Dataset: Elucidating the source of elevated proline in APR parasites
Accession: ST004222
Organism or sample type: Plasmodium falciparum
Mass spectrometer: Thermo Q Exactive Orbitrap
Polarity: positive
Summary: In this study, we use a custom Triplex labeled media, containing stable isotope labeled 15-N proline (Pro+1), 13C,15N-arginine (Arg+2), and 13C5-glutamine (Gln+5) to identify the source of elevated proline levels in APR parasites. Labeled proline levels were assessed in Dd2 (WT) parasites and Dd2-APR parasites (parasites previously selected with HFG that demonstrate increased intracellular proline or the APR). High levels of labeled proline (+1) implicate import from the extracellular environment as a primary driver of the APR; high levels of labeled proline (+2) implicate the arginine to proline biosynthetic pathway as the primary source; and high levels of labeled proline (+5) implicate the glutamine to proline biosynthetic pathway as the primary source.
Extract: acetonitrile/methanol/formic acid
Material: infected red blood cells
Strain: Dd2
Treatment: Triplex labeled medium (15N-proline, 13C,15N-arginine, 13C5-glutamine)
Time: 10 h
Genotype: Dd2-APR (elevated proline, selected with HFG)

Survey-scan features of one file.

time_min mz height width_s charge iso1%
5.98 141.959 1.3e6 3 1 3
6.01 141.959 1.2e6 1 - -
6.05 100.076 1.2e7 5 - -
6.08 124.087 1.1e6 5 - -
6.11 100.076 1.3e7 5 - -
6.13 100.076 1.2e7 1 - -
6.17 124.087 1.0e6 2 - -
6.18 100.076 1.2e7 3 - -
6.28 182.986 2.8e6 7 1 6
6.28 141.959 1.4e6 5 1 3
6.28 159.969 8.3e5 6 1 4
6.29 100.076 1.2e7 2 - -
6.30 124.087 1.2e6 1 - -
6.32 100.076 1.2e7 2 - -
6.32 124.087 1.2e6 1 - -
6.32 138.996 8.2e5 5 - -
6.37 100.076 1.2e7 3 - -
6.37 124.087 1.2e6 11 - -
6.43 101.071 1.2e6 5 - -
6.48 188.071 1.0e6 4 1 14
6.52 780.553 1.0e6 10 1 41
6.52 744.591 2.3e6 4 1 43
6.53 788.617 1.3e7 4 1 43
6.53 742.575 8.7e5 4 1 44
6.53 786.601 9.6e6 4 1 45
6.54 428.374 2.9e6 4 1 30
6.54 784.585 3.8e6 4 1 46
6.55 782.569 2.8e6 11 - -
6.55 730.575 1.4e6 3 1 42
6.56 100.076 1.1e7 5 - -
6.56 774.601 3.6e6 4 1 46
6.56 772.586 1.2e6 5 1 46
6.56 783.573 1.3e6 10 - -
6.56 426.358 1.2e6 5 1 30
6.57 184.074 1.3e7 8 1 6
6.57 84.284 1.0e6 2 - -
6.58 760.586 9.7e7 5 1 45
6.58 84.619 1.9e6 4 - -
6.58 125.000 1.2e6 8 1 2
6.58 758.570 2.7e7 5 1 45
6.58 84.508 4.3e6 5 - -
6.58 84.507 1.7e6 6 - -
6.60 763.601 3.6e6 5 1 25
6.61 746.571 4.9e6 4 1 48
6.61 746.606 9.2e5 4 1 43
6.61 748.586 2.0e6 4 1 39
6.61 744.554 8.1e5 4 1 43
6.63 734.570 3.5e7 4 1 45
6.63 732.555 7.1e6 4 1 43
6.63 756.554 3.9e6 6 1 44
6.63 81.617 1.6e6 4 - -
6.65 128.131 3.8e6 1 - -
6.65 720.555 2.8e6 4 1 43
6.65 127.125 1.1e6 1 - -
6.65 400.343 9.5e5 4 1 26
6.66 182.985 1.1e6 2 1 6
6.67 100.076 1.1e7 4 - -
6.67 706.539 2.6e6 4 1 40
6.67 120.081 9.6e5 2 1 13
6.68 166.087 1.1e6 3 - -
6.69 174.137 1.9e7 4 1 10
6.69 128.131 1.3e7 4 1 8
6.69 100.076 1.1e7 1 - -
6.69 127.125 2.5e6 4 1 3
6.69 173.131 1.9e6 4 - -
6.69 260.107 9.8e5 6 - -
6.70 218.101 2.1e6 5 1 9
6.77 101.071 1.2e6 6 1 5
6.84 100.076 1.0e7 3 - -
6.85 100.076 1.0e7 1 - -
6.92 132.102 1.5e6 5 1 7
6.96 184.074 2.7e6 6 1 5
6.97 74.096 2.0e6 3 - -
7.00 100.076 9.9e6 1 1 0
7.01 74.096 3.1e6 4 1 5
7.02 100.076 1.0e7 4 - -
7.06 733.622 9.1e5 5 1 44
7.11 731.607 1.7e6 4 1 46
7.12 100.076 1.0e7 2 - -
7.13 90.977 1.1e6 1 - -
7.13 705.590 1.3e6 5 1 45
7.15 90.977 6.0e6 1 - -
7.16 703.576 4.9e6 4 1 42
7.18 104.107 1.1e6 4 - -
7.20 90.977 6.5e7 2 1 1
7.20 725.557 1.2e7 4 1 41
7.20 568.894 8.3e5 6 - -
7.20 723.542 1.1e6 5 - -
7.20 216.923 9.7e5 7 - -
7.20 771.855 8.6e5 5 1 39
7.21 226.952 2.9e8 8 1 4
7.21 430.914 6.5e7 7 1 8
7.21 362.927 5.8e7 7 - -
7.21 498.902 3.1e7 6 1 8
7.21 566.889 2.4e7 6 1 10
7.21 634.877 2.1e7 6 1 10
7.21 702.864 1.7e7 5 1 13
7.21 294.939 1.4e7 7 - -
7.21 736.858 1.5e6 5 - -
7.21 132.003 1.4e6 8 - -
